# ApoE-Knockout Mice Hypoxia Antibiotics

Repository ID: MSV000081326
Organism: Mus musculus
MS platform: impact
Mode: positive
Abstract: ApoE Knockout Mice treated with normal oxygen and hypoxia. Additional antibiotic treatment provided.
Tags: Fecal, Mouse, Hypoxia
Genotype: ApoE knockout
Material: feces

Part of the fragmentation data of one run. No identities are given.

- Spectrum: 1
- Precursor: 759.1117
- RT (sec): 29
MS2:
121.0644 ... 28%
122.0687 ... 7%
138.0929 ... 10%
455.9961 ... 3%
621.9094 ... 4%
622.0284 ... 100%
623.0300 ... 15%
624.0275 ... 7%
698.8869 ... 3%

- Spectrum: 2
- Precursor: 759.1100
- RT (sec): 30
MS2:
121.0653 ... 54%
122.0710 ... 6%
138.0920 ... 9%
139.0962 ... 3%
390.8020 ... 3%
477.9956 ... 4%
540.0092 ... 6%
622.0289 ... 100%
623.0321 ... 19%

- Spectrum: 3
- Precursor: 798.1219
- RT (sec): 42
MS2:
139.0681 ... 4%
145.0466 ... 4%
160.0764 ... 100%
161.0794 ... 12%
167.0172 ... 4%
175.1169 ... 3%
177.1041 ... 5%
178.0877 ... 5%
290.0681 ... 3%
316.0488 ... 4%
457.2587 ... 3%
473.1066 ... 4%
564.2156 ... 4%
568.0629 ... 4%
622.0307 ... 23%
623.0394 ... 5%
643.8139 ... 3%
691.1542 ... 4%

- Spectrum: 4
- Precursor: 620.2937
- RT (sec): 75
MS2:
269.9376 ... 7%
287.9475 ... 6%
289.9421 ... 8%
291.9378 ... 5%
331.9535 ... 14%
351.9603 ... 9%
353.9536 ... 7%
393.9715 ... 29%
395.9643 ... 6%
413.9773 ... 16%
415.9729 ... 14%
455.9879 ... 20%
457.9823 ... 10%
475.9935 ... 28%
477.9890 ... 44%
540.0060 ... 100%
541.0066 ... 12%
558.0143 ... 32%

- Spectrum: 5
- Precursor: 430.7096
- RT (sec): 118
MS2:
86.0959 ... 5%
121.0651 ... 5%
127.0288 ... 5%
130.0662 ... 9%
136.0766 ... 7%
155.0761 ... 5%
157.0771 ... 27%
158.0813 ... 5%
203.0824 ... 100%
204.0869 ... 11%
254.0748 ... 6%
256.0928 ... 4%
268.0895 ... 6%
283.1031 ... 10%
284.0878 ... 7%
312.0771 ... 5%
316.1655 ... 8%
329.1063 ... 11%

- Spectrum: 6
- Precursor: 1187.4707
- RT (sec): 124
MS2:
337.2510 ... 12%
460.2504 ... 19%
462.2666 ... 100%
463.2698 ... 29%
478.2615 ... 49%
479.2634 ... 16%
480.2761 ... 86%
481.2784 ... 19%
496.2720 ... 21%
498.2873 ... 54%
499.2910 ... 13%
514.2827 ... 35%
516.2958 ... 16%
1013.5764 ... 10%
1029.5688 ... 16%
1031.5812 ... 10%
1109.5240 ... 8%
1111.5422 ... 8%

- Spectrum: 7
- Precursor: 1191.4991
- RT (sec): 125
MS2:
337.2525 ... 14%
462.2670 ... 100%
463.2701 ... 34%
464.2671 ... 9%
478.2604 ... 12%
480.2767 ... 71%
481.2806 ... 24%
482.2781 ... 6%
496.2711 ... 6%
498.2877 ... 72%
499.2902 ... 20%
514.2818 ... 7%
516.2975 ... 15%
1013.5748 ... 14%
1014.5793 ... 8%
1031.5852 ... 13%
1032.5874 ... 8%
1111.5382 ... 10%

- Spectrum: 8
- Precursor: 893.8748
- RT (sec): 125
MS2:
126.0223 ... 4%
319.2412 ... 5%
335.2397 ... 4%
337.2531 ... 22%
338.2545 ... 5%
460.2502 ... 3%
462.2669 ... 100%
463.2711 ... 29%
464.2685 ... 10%
465.2679 ... 3%
478.2606 ... 8%
479.2651 ... 3%
480.2773 ... 46%
481.2812 ... 14%
482.2798 ... 4%
498.2871 ... 28%
499.2882 ... 9%
516.2968 ... 5%

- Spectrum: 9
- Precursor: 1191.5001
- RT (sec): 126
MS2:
337.2534 ... 12%
462.2668 ... 100%
463.2695 ... 32%
464.2660 ... 8%
478.2638 ... 5%
480.2771 ... 82%
481.2812 ... 27%
482.2780 ... 5%
498.2875 ... 71%
499.2910 ... 19%
500.2876 ... 4%
516.2974 ... 16%
1013.5778 ... 13%
1014.5786 ... 10%
1031.5886 ... 13%
1032.5916 ... 6%
1111.5437 ... 8%
1112.5464 ... 6%

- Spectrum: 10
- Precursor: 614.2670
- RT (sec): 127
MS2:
126.0217 ... 9%
159.1165 ... 3%
199.1481 ... 4%
208.0640 ... 9%
209.1332 ... 4%
213.1630 ... 4%
227.1440 ... 8%
227.1815 ... 4%
319.2413 ... 10%
320.2462 ... 4%
337.2526 ... 39%
338.2552 ... 13%
462.2664 ... 100%
463.2687 ... 30%
464.2672 ... 8%
480.2752 ... 15%
481.2792 ... 6%
498.2865 ... 7%

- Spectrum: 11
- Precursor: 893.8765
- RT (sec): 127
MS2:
126.0229 ... 4%
227.1429 ... 3%
319.2437 ... 5%
337.2523 ... 22%
338.2549 ... 8%
462.2671 ... 100%
463.2694 ... 28%
464.2711 ... 7%
478.2617 ... 7%
480.2763 ... 47%
481.2805 ... 15%
482.2789 ... 5%
498.2863 ... 19%
499.2919 ... 8%
516.2952 ... 5%

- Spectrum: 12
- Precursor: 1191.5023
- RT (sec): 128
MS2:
337.2520 ... 11%
462.2672 ... 100%
463.2690 ... 34%
464.2666 ... 11%
478.2615 ... 5%
480.2771 ... 70%
481.2799 ... 21%
482.2765 ... 6%
498.2879 ... 63%
499.2895 ... 20%
500.2870 ... 6%
516.2964 ... 19%
1013.5776 ... 15%
1014.5784 ... 9%
1015.5905 ... 5%
1031.5878 ... 14%
1032.5927 ... 7%
1111.5436 ... 8%

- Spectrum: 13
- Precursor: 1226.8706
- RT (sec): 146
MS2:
337.2524 ... 5%
355.2638 ... 68%
356.2668 ... 15%
373.2744 ... 100%
374.2774 ... 23%
375.2791 ... 3%
391.2840 ... 17%
392.2875 ... 4%
409.2942 ... 3%
817.5798 ... 6%

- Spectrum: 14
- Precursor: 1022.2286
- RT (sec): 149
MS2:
337.2519 ... 9%
355.1895 ... 16%
355.2625 ... 65%
356.2629 ... 23%
371.2508 ... 7%
373.2731 ... 100%
374.2764 ... 27%
391.2810 ... 29%
392.2849 ... 9%
462.2652 ... 10%
463.2669 ... 8%
480.2773 ... 20%
498.2875 ... 17%
499.2947 ... 7%
516.3003 ... 6%
533.3246 ... 7%
613.2786 ... 7%
817.5818 ... 7%

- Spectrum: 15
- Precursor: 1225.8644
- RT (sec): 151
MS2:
337.2521 ... 5%
353.2475 ... 3%
355.2635 ... 54%
356.2670 ... 15%
371.2585 ... 9%
373.2741 ... 100%
374.2774 ... 25%
375.2786 ... 4%
389.2687 ... 8%
391.2841 ... 69%
392.2871 ... 18%
407.2791 ... 11%
817.5785 ... 9%
818.5822 ... 5%

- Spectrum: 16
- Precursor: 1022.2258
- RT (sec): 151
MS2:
159.1174 ... 4%
337.2524 ... 10%
355.2635 ... 79%
356.2667 ... 21%
373.2741 ... 100%
374.2773 ... 26%
375.2787 ... 4%
391.2844 ... 58%
392.2874 ... 15%
817.5776 ... 5%

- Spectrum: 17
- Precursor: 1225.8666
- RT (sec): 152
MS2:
337.2529 ... 6%
355.2633 ... 54%
356.2667 ... 15%
371.2575 ... 8%
373.2739 ... 100%
374.2768 ... 23%
375.2799 ... 4%
389.2683 ... 6%
391.2841 ... 54%
392.2871 ... 15%
407.2785 ... 7%
817.5797 ... 7%
818.5831 ... 5%

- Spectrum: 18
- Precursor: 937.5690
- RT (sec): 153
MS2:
269.1886 ... 4%
337.2531 ... 4%
353.2477 ... 4%
355.2625 ... 35%
356.2664 ... 5%
371.2569 ... 6%
373.2737 ... 37%
374.2747 ... 8%
389.2655 ... 4%
391.2804 ... 7%
395.2943 ... 27%
397.3089 ... 12%
398.3127 ... 4%
411.2880 ... 5%
413.3048 ... 100%
414.3092 ... 33%
415.3178 ... 25%
431.3157 ... 9%

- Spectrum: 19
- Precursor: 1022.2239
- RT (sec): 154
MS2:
301.1504 ... 15%
355.2623 ... 100%
356.2655 ... 26%
373.2725 ... 88%
374.2787 ... 48%
391.2837 ... 28%
414.3002 ... 13%
415.3148 ... 13%
462.2690 ... 46%
480.2785 ... 31%
481.2798 ... 14%
498.2876 ... 56%
516.2980 ... 17%
520.2678 ... 16%
533.3233 ... 22%
534.3211 ... 15%
613.2794 ... 16%
615.2661 ... 13%

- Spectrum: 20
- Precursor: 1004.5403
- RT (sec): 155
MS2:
126.0212 ... 6%
299.1382 ... 5%
337.2523 ... 20%
338.2538 ... 5%
355.2625 ... 6%
462.2660 ... 100%
463.2717 ... 36%
464.2726 ... 14%
478.2606 ... 6%
480.2769 ... 57%
481.2799 ... 22%
482.2863 ... 8%
483.2895 ... 7%
496.2727 ... 6%
498.2859 ... 51%
499.2917 ... 16%
500.2881 ... 6%
578.3674 ... 5%

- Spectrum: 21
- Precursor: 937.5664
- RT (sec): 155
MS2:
159.1182 ... 8%
353.2484 ... 9%
355.2627 ... 40%
356.2658 ... 11%
371.2583 ... 6%
373.2728 ... 62%
374.2796 ... 10%
391.2877 ... 8%
395.2939 ... 24%
396.2971 ... 7%
397.3087 ... 53%
398.3126 ... 14%
411.2859 ... 8%
413.3045 ... 100%
414.3087 ... 26%
415.3196 ... 66%
416.3246 ... 14%
431.3153 ... 10%

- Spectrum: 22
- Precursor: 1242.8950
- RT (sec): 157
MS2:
355.2635 ... 9%
373.2747 ... 100%
374.2778 ... 21%
391.2845 ... 9%
426.3214 ... 30%
427.3241 ... 7%
431.2769 ... 4%
799.5695 ... 4%
817.5806 ... 22%
818.5840 ... 10%

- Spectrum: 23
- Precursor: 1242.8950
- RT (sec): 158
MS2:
355.2636 ... 26%
356.2665 ... 8%
373.2739 ... 100%
374.2773 ... 27%
375.2805 ... 4%
391.2839 ... 12%
392.2883 ... 3%
424.3058 ... 3%
426.3212 ... 53%
427.3234 ... 14%
431.2766 ... 10%
799.5704 ... 5%
817.5779 ... 27%
818.5831 ... 15%
819.5857 ... 4%

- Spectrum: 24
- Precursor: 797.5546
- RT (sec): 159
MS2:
159.1179 ... 6%
207.1391 ... 5%
245.1535 ... 6%
247.1696 ... 8%
335.2380 ... 10%
337.2526 ... 9%
353.2471 ... 24%
354.2508 ... 6%
355.2635 ... 100%
356.2653 ... 28%
357.2737 ... 10%
371.2576 ... 20%
372.2590 ... 4%
373.2729 ... 77%
374.2784 ... 20%
389.2675 ... 21%
390.2700 ... 5%
391.2836 ... 4%

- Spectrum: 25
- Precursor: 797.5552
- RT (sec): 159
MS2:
161.1329 ... 5%
175.1490 ... 5%
193.1216 ... 5%
245.1541 ... 7%
247.1689 ... 4%
259.1688 ... 4%
319.2448 ... 4%
335.2364 ... 6%
337.2530 ... 13%
353.2466 ... 22%
354.2506 ... 5%
355.2635 ... 100%
356.2665 ... 23%
357.2763 ... 13%
371.2592 ... 14%
373.2730 ... 64%
374.2766 ... 14%
389.2676 ... 20%

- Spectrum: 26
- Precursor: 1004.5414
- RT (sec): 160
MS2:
126.0233 ... 5%
319.2429 ... 8%
337.2541 ... 20%
338.2585 ... 10%
389.2674 ... 5%
462.2661 ... 100%
463.2726 ... 34%
464.2774 ... 20%
465.2885 ... 6%
478.2608 ... 15%
480.2786 ... 51%
481.2797 ... 18%
482.2807 ... 12%
498.2868 ... 51%
499.2930 ... 26%
514.2755 ... 5%
596.2494 ... 6%
597.2775 ... 10%

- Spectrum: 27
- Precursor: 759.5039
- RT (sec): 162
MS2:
136.0761 ... 16%
147.1173 ... 16%
159.1154 ... 14%
177.0909 ... 15%
184.0760 ... 51%
199.1531 ... 17%
259.1730 ... 16%
287.1964 ... 17%
305.2095 ... 48%
319.1877 ... 23%
335.2251 ... 17%
349.2003 ... 17%
350.1912 ... 19%
355.2628 ... 100%
356.2632 ... 20%
373.2009 ... 16%
373.2726 ... 67%
757.4476 ... 16%

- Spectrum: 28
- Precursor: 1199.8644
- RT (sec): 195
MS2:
413.2670 ... 41%
414.2694 ... 9%
415.2824 ... 100%
416.2854 ... 21%
417.2864 ... 4%
433.2930 ... 26%
434.2951 ... 6%
807.5707 ... 15%
808.5742 ... 8%

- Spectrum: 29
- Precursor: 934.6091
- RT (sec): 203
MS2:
104.1071 ... 24%
146.9814 ... 6%
184.0731 ... 10%
337.2761 ... 5%
483.2477 ... 49%
484.2500 ... 14%
485.2551 ... 4%
541.3148 ... 4%
542.3210 ... 100%
543.3223 ... 31%
544.3347 ... 21%

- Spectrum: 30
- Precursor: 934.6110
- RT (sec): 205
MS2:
104.0849 ... 3%
104.1066 ... 24%
146.9831 ... 4%
184.0737 ... 19%
207.0997 ... 4%
482.3273 ... 3%
483.1670 ... 4%
483.2491 ... 43%
484.2519 ... 8%
485.2402 ... 4%
517.3093 ... 4%
518.3318 ... 6%
520.3275 ... 4%
521.3316 ... 4%
542.3188 ... 100%
543.3217 ... 33%
544.3342 ... 18%
545.3423 ... 6%

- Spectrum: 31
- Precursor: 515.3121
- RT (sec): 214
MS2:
104.1072 ... 33%
146.9819 ... 25%
313.2735 ... 27%
314.2773 ... 4%
415.2208 ... 3%
459.2478 ... 100%
460.2520 ... 13%
478.3272 ... 3%

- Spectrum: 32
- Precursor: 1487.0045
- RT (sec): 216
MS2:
104.1072 ... 8%
184.0736 ... 9%
496.3398 ... 100%
497.3435 ... 27%
498.3454 ... 4%
599.4374 ... 3%
991.6700 ... 47%
992.6729 ... 29%
993.6746 ... 6%

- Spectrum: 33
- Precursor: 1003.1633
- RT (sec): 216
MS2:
104.1073 ... 41%
105.1103 ... 3%
184.0741 ... 42%
459.2492 ... 24%
460.2508 ... 7%
478.3273 ... 6%
496.3393 ... 100%
497.3412 ... 26%
498.3451 ... 6%
508.3398 ... 3%
510.3527 ... 4%
518.3211 ... 62%
519.3246 ... 22%
520.3287 ... 5%
991.6706 ... 12%
992.6698 ... 6%
993.6804 ... 4%

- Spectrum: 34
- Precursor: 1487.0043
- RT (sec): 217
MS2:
104.1075 ... 10%
184.0746 ... 10%
478.3277 ... 5%
496.3394 ... 100%
497.3432 ... 26%
498.3457 ... 3%
599.4381 ... 4%
991.6686 ... 46%
992.6716 ... 29%
993.6743 ... 9%

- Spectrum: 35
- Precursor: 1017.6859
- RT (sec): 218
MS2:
104.1075 ... 20%
184.0747 ... 100%
185.0770 ... 6%
459.2482 ... 11%
460.2525 ... 5%
478.3287 ... 5%
496.3400 ... 51%
497.3432 ... 15%
518.3207 ... 23%
519.3250 ... 10%
520.3320 ... 5%
522.3546 ... 34%
523.3580 ... 9%
1017.6842 ... 11%

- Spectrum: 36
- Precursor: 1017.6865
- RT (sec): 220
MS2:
104.1071 ... 18%
184.0746 ... 100%
185.0773 ... 5%
459.2458 ... 9%
478.3272 ... 4%
496.3394 ... 49%
497.3420 ... 13%
498.3452 ... 3%
518.3199 ... 18%
519.3248 ... 11%
520.3328 ... 4%
522.3550 ... 34%
523.3573 ... 10%
1017.6856 ... 13%

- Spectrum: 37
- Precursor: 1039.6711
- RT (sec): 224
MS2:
104.1072 ... 46%
184.0738 ... 55%
459.2489 ... 29%
485.2638 ... 31%
486.2672 ... 6%
496.3372 ... 5%
504.3419 ... 6%
518.3211 ... 63%
519.3254 ... 19%
520.3361 ... 7%
522.2601 ... 8%
522.3546 ... 100%
523.3579 ... 12%
544.3360 ... 71%
545.3380 ... 19%
546.3486 ... 11%
625.4486 ... 6%
1039.6711 ... 19%

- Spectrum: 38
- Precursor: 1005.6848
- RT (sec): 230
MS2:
104.1064 ... 48%
184.0740 ... 100%
185.0795 ... 9%
459.2515 ... 12%
481.3391 ... 10%
482.3591 ... 9%
496.3394 ... 100%
497.3451 ... 34%
498.3460 ... 8%
510.3549 ... 92%
511.3560 ... 25%
518.3204 ... 18%
519.3289 ... 8%
522.3502 ... 24%
523.3564 ... 16%
532.3356 ... 7%
544.3377 ... 17%
1005.6916 ... 27%

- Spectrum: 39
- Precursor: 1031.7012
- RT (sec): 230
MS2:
104.1066 ... 54%
184.0749 ... 71%
473.2684 ... 11%
485.2614 ... 17%
492.3339 ... 8%
496.3372 ... 13%
510.3562 ... 94%
511.3551 ... 28%
512.3582 ... 11%
518.3212 ... 40%
519.3217 ... 20%
520.3322 ... 8%
522.3537 ... 100%
523.3618 ... 27%
532.3364 ... 18%
533.3416 ... 13%
544.3373 ... 25%
1031.7017 ... 20%

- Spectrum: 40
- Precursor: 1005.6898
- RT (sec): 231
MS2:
104.1069 ... 34%
184.0743 ... 72%
185.0755 ... 10%
459.2481 ... 10%
478.3286 ... 7%
480.3407 ... 7%
485.2655 ... 8%
492.3403 ... 7%
496.3393 ... 100%
497.3416 ... 25%
510.3541 ... 96%
511.3600 ... 26%
518.3148 ... 19%
519.3279 ... 11%
522.3580 ... 15%
523.3537 ... 7%
544.3364 ... 9%
1005.6880 ... 27%

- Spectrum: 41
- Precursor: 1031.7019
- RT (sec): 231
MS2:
104.1070 ... 53%
105.1118 ... 10%
184.0746 ... 70%
459.2475 ... 17%
473.2656 ... 9%
485.2622 ... 9%
496.3393 ... 11%
510.3512 ... 83%
511.3605 ... 34%
518.3185 ... 35%
519.3241 ... 14%
522.3557 ... 100%
523.3588 ... 26%
524.3636 ... 10%
532.3308 ... 16%
533.3430 ... 15%
544.3356 ... 25%
1031.6973 ... 22%

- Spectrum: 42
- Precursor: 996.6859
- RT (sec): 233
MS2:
86.0959 ... 4%
104.1069 ... 29%
105.1113 ... 5%
184.0740 ... 22%
185.0773 ... 7%
459.2480 ... 39%
460.2564 ... 10%
485.2649 ... 11%
496.3355 ... 21%
497.3405 ... 24%
498.3421 ... 9%
518.3216 ... 100%
519.2620 ... 4%
519.3245 ... 26%
520.3253 ... 6%
544.3340 ... 15%
992.6600 ... 7%
993.6890 ... 4%

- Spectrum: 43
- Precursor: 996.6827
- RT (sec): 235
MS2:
104.1079 ... 33%
105.1086 ... 3%
146.9870 ... 3%
184.0731 ... 14%
459.2486 ... 31%
460.2511 ... 8%
480.3401 ... 3%
496.3380 ... 32%
497.3424 ... 16%
498.3437 ... 12%
499.3557 ... 3%
518.3213 ... 100%
519.3224 ... 30%
520.3238 ... 5%
544.3358 ... 6%
545.3392 ... 3%
992.6811 ... 4%

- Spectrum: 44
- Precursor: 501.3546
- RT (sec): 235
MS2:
86.0939 ... 5%
87.0994 ... 10%
104.1063 ... 25%
105.1082 ... 10%
124.9993 ... 8%
184.0741 ... 100%
185.0760 ... 31%
186.0781 ... 34%
187.0767 ... 5%
202.1262 ... 4%
227.1563 ... 5%
260.1153 ... 4%
315.2466 ... 4%
327.2849 ... 5%
443.2568 ... 4%
498.3459 ... 11%
499.3550 ... 6%
501.3544 ... 41%

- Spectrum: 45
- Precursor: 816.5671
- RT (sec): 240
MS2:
104.1074 ... 41%
146.9829 ... 6%
184.0740 ... 12%
459.2476 ... 70%
460.2519 ... 20%
461.2509 ... 5%
485.2643 ... 6%
518.3207 ... 100%
519.3232 ... 21%
520.3258 ... 5%

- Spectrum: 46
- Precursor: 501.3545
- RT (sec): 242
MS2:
86.0948 ... 7%
104.1084 ... 22%
125.0022 ... 10%
133.1081 ... 6%
165.0902 ... 6%
184.0732 ... 36%
185.0777 ... 21%
186.0796 ... 21%
188.0736 ... 6%
227.1353 ... 6%
228.9969 ... 7%
341.3026 ... 7%
421.3346 ... 6%
445.2750 ... 8%
480.3593 ... 6%
499.3423 ... 14%
499.3780 ... 13%
501.3520 ... 100%

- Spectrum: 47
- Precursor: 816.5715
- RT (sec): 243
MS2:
104.1072 ... 47%
126.0537 ... 7%
146.9826 ... 10%
184.0751 ... 21%
282.2766 ... 10%
283.2917 ... 7%
297.2004 ... 9%
459.2475 ... 90%
460.2535 ... 36%
469.2358 ... 7%
485.2302 ... 7%
485.2691 ... 10%
518.3203 ... 100%
519.3240 ... 47%
520.3211 ... 9%
532.3549 ... 8%
552.5312 ... 10%
553.5394 ... 9%

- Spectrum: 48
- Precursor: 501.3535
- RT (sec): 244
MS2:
104.1091 ... 33%
105.0725 ... 8%
105.1084 ... 9%
116.0710 ... 7%
125.0022 ... 19%
140.0656 ... 11%
184.0740 ... 36%
185.0781 ... 22%
186.0787 ... 23%
201.1684 ... 10%
341.3051 ... 8%
444.2585 ... 8%
461.2593 ... 12%
483.3583 ... 7%
485.3492 ... 11%
498.3647 ... 8%
499.3336 ... 14%
501.3551 ... 100%

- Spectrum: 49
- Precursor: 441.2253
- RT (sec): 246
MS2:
85.0311 ... 8%
95.0880 ... 8%
112.0958 ... 11%
121.1029 ... 15%
130.0989 ... 10%
134.1041 ... 8%
154.0833 ... 9%
184.0480 ... 9%
201.1648 ... 10%
237.2333 ... 10%
248.1272 ... 8%
257.0846 ... 10%
266.3030 ... 8%
313.2654 ... 9%
380.3588 ... 9%
439.1963 ... 8%
439.3710 ... 10%
441.2212 ... 100%

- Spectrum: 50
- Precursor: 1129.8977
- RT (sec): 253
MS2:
149.1340 ... 6%
163.1483 ... 5%
169.1232 ... 4%
177.1645 ... 5%
191.1804 ... 4%
195.1409 ... 6%
209.1547 ... 4%
223.1685 ... 6%
245.2268 ... 4%
249.1855 ... 3%
263.2004 ... 4%
323.2732 ... 6%
341.2829 ... 15%
342.2879 ... 4%
359.2945 ... 100%
360.2971 ... 27%
546.3529 ... 4%

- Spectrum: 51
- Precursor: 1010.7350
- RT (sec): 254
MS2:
104.1070 ... 26%
184.0741 ... 3%
487.2797 ... 33%
488.2834 ... 8%
524.3686 ... 6%
525.3724 ... 10%
526.3754 ... 4%
546.3522 ... 100%
547.3544 ... 29%
548.3566 ... 3%

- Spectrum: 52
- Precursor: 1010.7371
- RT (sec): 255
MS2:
104.1073 ... 26%
184.0743 ... 6%
487.2771 ... 30%
488.2817 ... 7%
524.3730 ... 10%
525.3706 ... 8%
546.3528 ... 100%
547.3567 ... 30%
548.3547 ... 5%

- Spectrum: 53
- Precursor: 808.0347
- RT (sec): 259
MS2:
86.0980 ... 14%
104.1071 ... 47%
105.1121 ... 10%
146.9827 ... 12%
166.0974 ... 8%
184.0745 ... 47%
341.3062 ... 20%
451.1727 ... 8%
479.2516 ... 10%
487.1789 ... 19%
487.2788 ... 99%
488.2798 ... 36%
506.3611 ... 9%
507.2934 ... 11%
524.3729 ... 11%
546.3539 ... 100%
547.3574 ... 28%
548.3563 ... 9%

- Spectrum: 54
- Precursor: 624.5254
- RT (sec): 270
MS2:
323.2551 ... 46%
324.2590 ... 10%
393.9696 ... 5%
415.9743 ... 3%
477.9879 ... 8%
540.0062 ... 17%
558.0139 ... 5%
622.0283 ... 100%

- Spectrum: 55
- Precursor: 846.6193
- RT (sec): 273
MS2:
86.0928 ... 3%
97.1033 ... 3%
104.1080 ... 33%
105.1096 ... 5%
146.9825 ... 5%
264.2693 ... 4%
282.2801 ... 11%
300.2924 ... 6%
341.3052 ... 4%
413.2192 ... 3%
487.2767 ... 61%
488.2256 ... 4%
488.2821 ... 15%
489.2681 ... 6%
544.3335 ... 7%
546.3537 ... 100%
547.3564 ... 32%
548.3539 ... 4%

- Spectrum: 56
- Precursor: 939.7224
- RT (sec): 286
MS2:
97.0699 ... 7%
155.0165 ... 7%
211.0992 ... 7%
216.1401 ... 7%
249.1601 ... 7%
286.0904 ... 7%
321.2409 ... 11%
339.2917 ... 6%
343.1541 ... 7%
343.2223 ... 100%
344.2258 ... 19%
345.2437 ... 7%
518.3275 ... 9%
546.3455 ... 8%
584.3771 ... 6%
638.2124 ... 6%
641.1376 ... 7%
837.5759 ... 6%

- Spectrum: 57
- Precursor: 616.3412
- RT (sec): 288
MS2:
133.0898 ... 11%
134.0765 ... 10%
140.0701 ... 17%
148.0042 ... 11%
255.2033 ... 11%
283.1743 ... 10%
297.0924 ... 15%
299.2589 ... 12%
310.1001 ... 23%
321.2395 ... 24%
343.2262 ... 15%
344.0885 ... 23%
344.9124 ... 11%
345.0968 ... 24%
462.2600 ... 11%
484.2441 ... 11%
598.3207 ... 15%
616.3382 ... 100%

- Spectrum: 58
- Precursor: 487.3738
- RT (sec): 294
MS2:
96.0718 ... 7%
99.0794 ... 6%
155.0859 ... 6%
157.1111 ... 6%
165.0951 ... 6%
180.0686 ... 7%
186.8927 ... 6%
187.0725 ... 6%
188.0706 ... 7%
197.0826 ... 9%
221.1013 ... 7%
258.0614 ... 7%
268.1257 ... 7%
328.2287 ... 6%
419.2438 ... 7%
469.3628 ... 8%
485.3593 ... 8%
487.3735 ... 100%

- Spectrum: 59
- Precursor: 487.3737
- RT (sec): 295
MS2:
81.0697 ... 4%
107.0412 ... 4%
128.0739 ... 4%
147.1164 ... 4%
158.9487 ... 4%
165.0921 ... 5%
183.0507 ... 4%
184.0669 ... 4%
189.0771 ... 4%
196.0822 ... 4%
215.1401 ... 4%
264.0589 ... 4%
276.0518 ... 4%
319.2785 ... 5%
321.2799 ... 4%
344.2765 ... 4%
485.3550 ... 13%
487.3723 ... 100%

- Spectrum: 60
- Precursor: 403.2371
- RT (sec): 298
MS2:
173.0838 ... 35%
174.0940 ... 65%
187.0951 ... 21%
188.1068 ... 88%
189.1111 ... 22%
199.1026 ... 26%
202.1232 ... 38%
213.1161 ... 58%
216.1366 ... 23%
228.1381 ... 77%
229.1460 ... 25%
333.1554 ... 28%
345.1581 ... 41%
347.1810 ... 24%
359.1740 ... 34%
373.1907 ... 100%
388.2133 ... 42%
403.2381 ... 53%

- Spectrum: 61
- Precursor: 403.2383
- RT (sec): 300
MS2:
173.0804 ... 24%
174.0910 ... 58%
187.0997 ... 23%
188.1066 ... 73%
189.1118 ... 15%
198.0929 ... 15%
202.1248 ... 57%
213.1147 ... 58%
216.1381 ... 16%
228.1391 ... 24%
229.1396 ... 31%
345.1586 ... 15%
347.1777 ... 21%
371.1976 ... 22%
373.1906 ... 100%
387.2060 ... 44%
388.2053 ... 20%
403.2385 ... 31%

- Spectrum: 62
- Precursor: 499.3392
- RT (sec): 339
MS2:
93.0723 ... 4%
104.1059 ... 7%
123.0866 ... 5%
125.0018 ... 5%
137.1329 ... 4%
149.9976 ... 4%
164.0734 ... 4%
175.1460 ... 4%
184.0747 ... 47%
184.1130 ... 4%
185.0750 ... 5%
195.0993 ... 5%
307.2695 ... 5%
353.1941 ... 4%
481.3172 ... 9%
496.3481 ... 4%
497.3268 ... 4%
499.3381 ... 100%

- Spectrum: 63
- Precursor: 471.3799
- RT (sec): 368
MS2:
121.1040 ... 9%
133.1010 ... 7%
181.1500 ... 9%
201.1704 ... 8%
202.1178 ... 12%
228.1568 ... 8%
253.1968 ... 8%
311.3053 ... 9%
330.3466 ... 8%
368.3525 ... 8%
369.3537 ... 10%
438.3268 ... 8%
443.2979 ... 8%
469.3663 ... 12%
471.3784 ... 100%

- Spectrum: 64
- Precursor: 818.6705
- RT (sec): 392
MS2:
123.1219 ... 8%
184.0729 ... 100%
185.0757 ... 13%
186.0717 ... 10%
243.1368 ... 7%
252.2692 ... 8%
264.2695 ... 17%
265.2593 ... 10%
282.2769 ... 39%
300.2902 ... 25%
307.1487 ... 7%
398.3637 ... 7%
459.2582 ... 8%
620.5978 ... 11%
638.6063 ... 45%
639.6149 ... 28%
640.6080 ... 13%
656.6048 ... 15%

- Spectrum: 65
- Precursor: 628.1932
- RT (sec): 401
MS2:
167.0565 ... 18%
223.0637 ... 42%
224.0668 ... 29%
225.0453 ... 58%
226.0473 ... 16%
285.0114 ... 28%
287.0079 ... 18%
299.0623 ... 73%
300.0589 ... 21%
301.0602 ... 23%
303.0226 ... 20%
355.0692 ... 100%
356.0702 ... 19%
357.0706 ... 17%
359.0276 ... 36%
360.0302 ... 23%
373.0851 ... 24%
374.0834 ... 21%

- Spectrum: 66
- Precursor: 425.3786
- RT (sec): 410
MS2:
85.0275 ... 12%
105.0668 ... 15%
107.0881 ... 17%
137.1307 ... 14%
149.0961 ... 20%
159.1221 ... 11%
163.1096 ... 14%
165.0917 ... 100%
175.1140 ... 15%
175.1505 ... 14%
177.0891 ... 23%
177.1229 ... 16%
187.1458 ... 12%
191.1065 ... 19%
205.1230 ... 39%
217.1934 ... 13%
219.1391 ... 13%
301.2549 ... 13%

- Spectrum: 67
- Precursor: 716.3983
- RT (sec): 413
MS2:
109.1006 ... 10%
111.0431 ... 10%
119.0859 ... 93%
120.0886 ... 8%
133.0671 ... 20%
135.0809 ... 13%
157.1000 ... 7%
184.0739 ... 100%
185.1006 ... 8%
199.1119 ... 7%
251.1156 ... 7%
253.1260 ... 14%
272.1321 ... 8%
285.1714 ... 7%
303.1815 ... 11%
412.2040 ... 7%
417.2034 ... 7%
699.3779 ... 8%

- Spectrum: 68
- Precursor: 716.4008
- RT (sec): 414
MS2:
95.0869 ... 8%
111.0358 ... 9%
119.0853 ... 55%
125.0118 ... 8%
133.0642 ... 10%
133.0929 ... 8%
135.0793 ... 11%
184.0747 ... 100%
199.1098 ... 9%
217.1194 ... 9%
237.0991 ... 11%
286.1783 ... 9%
287.1325 ... 8%
303.1764 ... 11%
395.2084 ... 9%
531.4357 ... 10%
699.3901 ... 8%
714.5094 ... 8%

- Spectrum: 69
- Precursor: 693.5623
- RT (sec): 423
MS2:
95.0888 ... 10%
111.0819 ... 13%
117.0889 ... 10%
124.9999 ... 10%
139.8207 ... 10%
149.0893 ... 10%
169.1111 ... 9%
184.0746 ... 100%
188.0928 ... 10%
246.0051 ... 9%
264.2640 ... 9%
305.7475 ... 10%
376.2182 ... 9%
390.2123 ... 9%
512.3201 ... 9%
549.4799 ... 10%
550.5681 ... 9%
693.5655 ... 39%

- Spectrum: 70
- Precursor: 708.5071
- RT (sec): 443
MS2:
104.1064 ... 5%
133.0845 ... 8%
184.0201 ... 4%
184.0738 ... 100%
185.0803 ... 9%
197.0875 ... 7%
268.1651 ... 5%
469.2986 ... 5%
495.2621 ... 27%
509.4977 ... 5%
549.0737 ... 4%
551.3253 ... 21%
552.3328 ... 9%
607.3943 ... 32%
608.3934 ... 7%
610.0220 ... 4%
663.4524 ... 18%
664.4574 ... 6%

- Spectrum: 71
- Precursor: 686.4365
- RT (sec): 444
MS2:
109.1007 ... 4%
117.0922 ... 4%
133.0845 ... 5%
137.1361 ... 4%
184.0682 ... 4%
186.1179 ... 4%
205.1241 ... 4%
229.2048 ... 4%
313.2679 ... 5%
331.2158 ... 5%
440.1506 ... 4%
497.2637 ... 6%
523.4702 ... 5%
534.3261 ... 4%
561.3341 ... 4%
586.8593 ... 4%
666.4580 ... 5%
686.4370 ... 100%

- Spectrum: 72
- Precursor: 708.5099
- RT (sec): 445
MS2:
115.0563 ... 4%
117.0859 ... 7%
125.0000 ... 4%
184.0744 ... 100%
185.0737 ... 11%
435.2470 ... 5%
439.2065 ... 5%
495.2633 ... 28%
496.2669 ... 8%
551.3265 ... 24%
552.3378 ... 9%
553.3612 ... 5%
607.3910 ... 33%
608.3998 ... 6%
609.3887 ... 5%
663.4528 ... 12%
664.4576 ... 6%
706.5378 ... 5%

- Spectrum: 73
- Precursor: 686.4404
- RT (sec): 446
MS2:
109.1033 ... 3%
111.1219 ... 3%
120.9656 ... 7%
164.0089 ... 3%
191.1312 ... 3%
233.1820 ... 3%
257.2506 ... 3%
282.2440 ... 3%
313.2691 ... 3%
472.3281 ... 4%
481.3385 ... 3%
496.3202 ... 3%
497.2466 ... 3%
523.4767 ... 3%
541.3279 ... 3%
591.6505 ... 3%
666.6217 ... 3%
686.4391 ... 100%

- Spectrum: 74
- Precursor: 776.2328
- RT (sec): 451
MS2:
184.0729 ... 57%
223.0675 ... 38%
224.0646 ... 27%
225.0436 ... 23%
281.0523 ... 19%
285.0102 ... 33%
298.0814 ... 16%
299.0623 ... 83%
303.0231 ... 15%
355.0701 ... 100%
356.0706 ... 46%
357.0668 ... 16%
359.0258 ... 43%
360.0295 ... 18%
371.1011 ... 20%
373.0768 ... 31%
429.0912 ... 23%
503.1035 ... 18%

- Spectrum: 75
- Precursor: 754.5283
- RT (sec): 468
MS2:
50.9355 ... 6%
86.0959 ... 7%
98.9865 ... 8%
117.0869 ... 6%
125.0003 ... 7%
146.9836 ... 22%
157.1189 ... 7%
180.0449 ... 6%
180.9224 ... 5%
184.0750 ... 100%
185.0737 ... 8%
264.2761 ... 6%
549.4838 ... 6%
571.4600 ... 9%
572.4686 ... 5%
593.0460 ... 10%
695.4487 ... 9%
740.4943 ... 7%
